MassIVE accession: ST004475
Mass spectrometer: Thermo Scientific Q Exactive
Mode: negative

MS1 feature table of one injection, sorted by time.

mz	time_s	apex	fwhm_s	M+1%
145.865	83	7.7e4	3	-
136.862	84	2.4e5	9	-
191.859	84	2.3e5	3	-
203.799	84	2.3e5	6	-
171.831	84	1.5e5	17	-
71.013	84	1.5e5	26	-
268.801	84	1.5e5	6	-
394.281	84	1.2e5	13	-
176.875	84	1.0e5	7	-
270.798	84	8.6e4	7	-
215.010	84	8.4e4	18	-
266.804	84	7.0e4	11	-
139.051	84	3.9e4	9	-
156.866	84	2.8e5	7	-
173.829	84	1.5e5	13	-
170.848	84	1.0e5	6	-
158.863	84	6.0e4	6	-
177.837	84	5.8e4	5	-
157.863	85	3.7e5	7	-
151.874	85	2.1e5	6	-
173.843	85	1.8e5	5	-
175.840	85	1.6e5	5	-
138.860	85	1.4e5	9	-
150.887	85	1.3e5	17	-
206.974	85	8.3e4	3	-
105.960	85	6.7e4	22	-
187.861	85	6.4e4	4	-
197.718	86	2.8e5	6	-
220.814	86	2.8e5	6	-
197.898	86	2.7e5	4	-
218.817	86	2.6e5	6	-
195.899	86	2.2e5	4	-
222.811	86	9.5e4	6	-
282.984	86	4.6e4	4	-
186.925	86	2.4e5	3	-
166.833	86	1.9e5	9	-
127.981	86	1.6e5	22	-
194.956	86	1.3e5	19	-
179.955	86	9.5e4	5	-
96.960	86	8.8e4	11	-
97.965	86	8.8e4	6	-
205.072	86	8.6e4	13	-
427.169	86	8.6e4	10	-
248.973	86	7.6e4	19	-
162.906	86	7.3e4	10	-
177.860	86	6.3e4	7	-
469.219	86	5.0e4	2	-
154.966	86	4.9e4	5	-
177.845	86	4.8e4	12	-
312.908	86	4.7e4	5	-
319.140	86	4.6e4	4	-
329.190	86	4.3e4	3	-
202.072	86	4.1e4	5	-
224.032	86	4.0e4	8	-
168.832	87	3.1e5	8	-
227.023	87	1.4e5	11	-
138.890	87	1.3e5	6	-
333.091	87	1.1e5	5	-
152.937	87	1.0e5	13	-
214.988	87	9.6e4	10	-
178.859	87	8.9e4	4	-
210.931	87	6.5e4	18	-
154.934	87	6.4e4	15	-
250.048	87	5.5e4	5	-
261.098	87	4.9e4	5	-
170.829	87	4.8e4	13	-
263.113	87	4.2e4	2	-
331.919	87	4.2e4	14	-
229.072	87	3.8e4	3	-
128.892	87	3.5e5	21	14
176.981	87	1.1e5	20	-
226.996	87	8.3e4	6	-
188.035	87	8.2e4	27	-
276.978	87	6.8e4	13	-
162.772	87	6.8e4	7	-
208.845	87	6.1e4	12	-
365.118	87	6.0e4	3	-
246.008	87	5.2e4	14	-
246.913	87	4.8e4	9	-
126.936	87	3.5e4	6	-
130.889	88	3.8e5	20	-
130.996	88	3.2e5	12	-
163.840	88	2.2e5	12	-
130.957	88	1.3e5	8	-
192.049	88	9.4e4	17	-
173.004	88	8.4e4	8	-
208.935	88	7.8e4	16	-
180.860	88	7.4e4	10	-
139.023	88	7.2e4	11	-
319.056	88	7.2e4	8	-
428.186	88	5.2e4	7	-
188.955	88	4.4e4	6	-
816.575	88	4.2e4	13	-
112.972	88	4.0e4	24	-
152.884	88	1.2e5	18	-
160.907	88	5.5e4	12	-
186.958	88	4.0e4	12	-
138.056	88	3.8e4	17	-
133.051	88	3.5e4	3	-
197.720	89	1.3e5	2	-
195.724	89	1.0e5	10	-
134.845	89	8.4e4	3	-
148.864	89	6.1e4	20	-
816.531	89	5.4e4	14	-
121.072	89	4.9e4	31	-
132.954	89	4.3e4	12	-
179.842	89	3.7e4	14	-
356.915	90	4.1e4	6	-
239.033	90	3.7e4	9	-
258.921	90	7.7e4	12	-
132.946	90	5.7e4	13	-
253.942	90	3.8e4	15	-
197.118	90	3.2e4	20	-
312.908	91	4.5e4	9	-
302.928	91	3.8e4	11	-
330.919	91	1.7e5	14	-
132.886	91	1.3e5	17	-
99.009	91	1.0e5	5	-
254.939	91	9.3e4	19	-
194.906	91	8.4e4	17	-
332.916	91	8.4e4	12	-
199.954	91	5.6e4	20	-
234.931	91	4.2e4	13	-
168.030	91	3.2e4	24	-
169.017	92	6.3e4	23	-
276.931	92	5.2e4	13	-
329.922	92	3.9e4	8	-
139.015	92	3.8e4	10	-
185.155	92	3.6e4	48	-
130.944	92	3.3e4	5	-
817.535	92	3.3e4	3	-
252.941	93	2.3e5	21	-
200.951	93	4.4e4	18	-
170.911	93	8.3e4	19	-
140.994	93	5.3e4	9	-
168.914	94	1.2e5	22	-
251.945	94	5.9e4	15	-
88.040	94	4.9e4	19	-
282.153	94	3.6e4	6	-
93.046	94	2.6e5	25	-
144.870	94	2.0e5	21	-
99.009	94	1.0e5	19	-
514.284	94	8.4e4	20	-
184.098	94	3.6e4	5	-
102.028	94	3.3e4	20	-
332.059	94	3.1e4	6	-
197.958	95	1.3e5	22	-
197.897	95	6.3e4	13	-
195.899	95	5.4e4	15	-
165.067	95	3.1e4	23	-
141.071	95	2.6e5	9	-
146.867	95	2.0e5	20	-
339.145	96	3.4e4	4	-
144.030	97	4.0e4	12	-
177.860	97	3.4e4	5	-
212.970	97	4.5e4	16	-
242.961	98	3.5e4	23	-
141.069	100	8.7e4	6	-
140.963	100	1.9e5	4	-
156.963	103	7.2e4	25	-
195.900	103	3.5e4	8	-
231.077	104	8.6e4	19	-
216.981	104	1.1e5	16	-
129.006	104	6.5e4	27	-
197.898	104	4.2e4	10	-
121.073	104	3.7e4	8	-
136.017	107	7.9e4	56	-
519.347	108	5.7e4	8	-
209.949	109	3.0e5	5	-
219.845	109	7.4e4	21	-
187.107	109	3.9e4	14	-
278.938	109	3.8e4	23	-
208.991	109	3.8e4	14	-
403.264	109	3.3e4	8	-
105.046	109	3.1e4	10	-
259.816	110	1.7e5	20	-
215.051	110	9.6e4	8	-
221.842	110	5.0e4	22	-
137.061	111	3.2e4	20	-
106.041	111	1.2e5	11	-
195.976	111	1.1e5	12	-
82.030	111	7.9e4	51	-
116.004	111	5.4e4	9	-
118.001	111	3.4e4	8	-
144.970	112	5.8e4	11	-
89.970	112	4.8e4	14	-
95.050	112	3.1e4	15	-
97.965	112	3.1e4	8	-
297.153	113	2.3e5	10	16
142.973	113	1.6e5	9	-
459.327	113	1.5e5	9	38
164.984	113	1.0e5	11	-
200.961	113	1.0e5	9	-
181.135	113	5.5e4	11	-
199.964	113	4.5e4	8	-
163.988	113	4.2e4	10	-
206.942	113	4.1e4	11	-
117.929	113	3.7e4	9	-
219.027	113	3.6e4	6	-
207.994	113	3.1e4	11	-
186.104	113	3.3e5	11	-
116.929	113	3.1e5	14	-
140.976	113	1.7e5	10	-
301.217	113	1.5e5	4	21
159.939	113	1.0e5	11	-
118.918	113	1.0e5	6	-
139.998	113	6.0e4	6	-
339.200	113	5.9e4	11	-
218.031	113	5.4e4	6	-
204.942	113	4.4e4	11	-
236.096	113	4.2e4	8	-
142.991	113	4.1e4	7	-
281.249	114	2.6e5	3	16
299.202	114	2.4e5	3	22
126.905	114	2.3e5	12	-
140.994	114	1.4e5	6	-
295.264	114	7.6e4	2	-
94.965	114	4.9e4	18	-
142.925	114	4.6e4	11	-
269.249	114	4.3e4	6	-
161.936	114	4.2e4	8	-
196.011	114	4.0e4	8	-
241.012	114	3.5e5	2	-
241.073	114	2.6e5	3	-
297.244	114	2.4e5	3	-
430.390	114	2.3e5	2	23
269.212	114	2.0e5	4	-
236.105	114	1.9e5	2	-
180.034	114	1.8e5	2	-
265.075	114	1.7e5	3	-
123.057	114	1.6e5	4	-
271.228	114	1.5e5	3	-
221.155	114	1.4e5	2	-
243.009	114	1.4e5	4	-
133.992	114	1.3e5	3	-
402.359	114	1.3e5	2	-
205.035	114	1.1e5	3	-
331.150	114	1.0e5	2	-
255.197	114	9.8e4	2	-
188.035	114	8.2e4	3	-
242.122	114	6.6e4	2	-
299.259	114	6.2e4	2	-
269.139	114	6.1e4	2	-
253.145	114	6.1e4	4	-
241.217	114	5.5e4	5	-
309.171	114	4.9e4	2	-
313.239	114	4.8e4	2	-
299.150	114	4.0e4	6	-
257.140	114	3.6e4	7	-
361.187	114	3.3e4	12	-
213.186	114	3.1e4	39	-
558.333	115	3.4e5	2	28
339.145	115	3.3e5	2	-
578.302	115	3.1e5	2	26
578.346	115	2.8e5	2	28
95.025	115	2.5e5	4	-
202.091	115	2.4e5	2	-
356.104	115	2.4e5	2	-
480.309	115	1.9e5	2	-
329.191	115	1.8e5	2	-
554.302	115	1.8e5	3	-
347.153	115	1.7e5	2	-
213.150	115	1.5e5	3	-
319.176	115	1.5e5	4	-
204.124	115	1.3e5	2	-
619.289	115	1.3e5	2	-
166.835	115	1.3e5	2	-
333.092	115	1.3e5	2	-
840.575	115	1.3e5	3	51
580.362	115	1.2e5	2	-
599.320	115	1.2e5	2	-
192.049	115	1.2e5	2	-
184.098	115	1.1e5	5	-
273.134	115	1.1e5	3	-
452.278	115	1.1e5	2	-
317.161	115	1.0e5	4	-
816.531	115	1.0e5	3	46
163.076	115	9.6e4	4	-
259.119	115	9.2e4	4	-
406.346	115	9.0e4	2	-
595.288	115	8.8e4	2	-
215.092	115	8.7e4	5	-
333.192	115	8.4e4	2	-
331.176	115	8.2e4	3	-
450.230	115	8.0e4	2	-
381.192	115	8.0e4	2	-
512.269	115	7.7e4	2	-
556.317	115	7.3e4	2	-
236.033	115	7.1e4	2	-
333.156	115	6.6e4	4	-
382.302	115	6.4e4	3	-
816.576	115	6.1e4	3	-
296.082	115	6.0e4	2	-
179.035	115	6.0e4	4	-
307.140	115	6.0e4	2	-
556.299	115	5.6e4	2	-
347.171	115	5.4e4	4	-
315.145	115	5.0e4	4	-
375.202	115	4.9e4	4	-
391.198	115	4.6e4	4	-
287.150	115	4.4e4	4	-
289.129	115	4.1e4	4	-
301.166	115	4.1e4	3	-
365.182	115	4.1e4	2	-
231.087	115	4.0e4	9	-
227.165	115	3.9e4	3	-
227.129	115	3.4e4	9	-
167.035	115	3.4e4	11	-
792.532	115	3.3e4	2	-
275.114	115	3.3e4	5	-
153.092	115	3.3e4	27	-
405.213	115	3.2e4	4	-
154.051	115	3.1e4	24	-
159.030	116	1.6e5	4	-
132.900	116	1.6e5	9	-
164.838	116	1.3e5	14	-
305.161	116	1.3e5	7	-
277.129	116	5.3e4	12	-
335.171	116	4.6e4	11	-
121.072	116	4.1e4	20	-
393.192	116	4.0e4	3	-
98.967	116	1.5e5	16	-
238.913	116	3.8e4	11	-
123.045	116	3.2e4	27	-
78.919	117	3.8e5	6	-
166.835	117	1.6e5	13	-
140.963	117	1.4e5	8	-
155.866	117	1.0e5	17	-
168.832	117	6.3e4	16	-
178.859	117	4.6e4	15	-
120.987	117	4.3e4	21	-
192.067	118	1.7e5	11	-
125.900	118	2.1e5	18	-
267.054	118	5.4e4	9	-
153.869	119	1.6e5	15	-
173.968	119	1.3e5	18	-
141.070	119	1.3e5	8	-
174.861	119	4.6e4	11	-
179.860	119	3.4e4	8	-
201.025	119	2.8e5	21	11
125.899	119	1.6e5	16	-
223.020	119	5.1e4	11	-
234.976	119	5.0e4	12	-
209.949	119	4.5e4	6	-
291.145	119	3.8e4	14	-
196.811	119	3.1e4	12	-
182.930	120	2.5e5	6	13
127.897	120	7.8e4	16	-
180.859	120	6.6e4	14	-
177.860	120	5.3e4	13	-
175.965	120	3.5e4	36	-
303.145	120	3.5e4	14	-
167.837	121	1.9e5	7	-
176.961	121	1.9e5	36	-
172.098	121	8.4e4	19	-
159.905	121	6.3e4	8	-
232.081	121	6.2e4	10	-
132.946	121	4.9e4	21	-
136.893	121	3.6e4	15	-
216.981	121	2.0e5	21	-
140.964	123	1.1e5	7	-
179.038	123	5.5e4	23	-
141.071	124	1.1e5	6	-
78.959	124	3.4e4	22	-
199.964	124	3.5e4	18	-
90.019	126	1.6e5	22	-
141.070	126	7.6e4	4	-
178.051	128	2.7e5	13	-
146.028	132	5.8e4	18	-
147.066	132	5.5e4	22	-
208.061	132	4.2e4	24	-
170.997	133	5.7e4	17	-
166.018	133	1.0e5	28	-
146.867	137	1.1e5	40	-
241.965	137	4.4e4	31	-
286.968	139	5.1e4	33	-
242.961	141	8.8e4	36	-
285.972	141	3.8e4	29	-
200.931	141	6.1e4	20	-
116.004	143	1.1e5	17	-
127.944	143	9.0e4	12	-
118.001	143	7.9e4	17	-
498.990	143	4.7e4	11	-
125.946	144	2.7e5	13	-
329.483	144	2.6e5	12	-
328.484	144	2.4e5	12	-
199.970	144	1.5e5	13	-
106.923	144	1.4e5	13	-
248.979	144	1.3e5	12	-
327.486	144	1.2e5	12	-
303.980	144	1.1e5	13	-
462.989	144	1.1e5	13	39
91.967	144	1.1e5	12	-
246.982	144	8.3e4	13	-
224.007	144	7.0e4	18	-
146.967	144	6.3e4	13	-
409.986	144	5.7e4	12	-
182.002	144	5.6e4	17	-
169.007	144	5.5e4	17	-
332.478	144	5.5e4	12	-
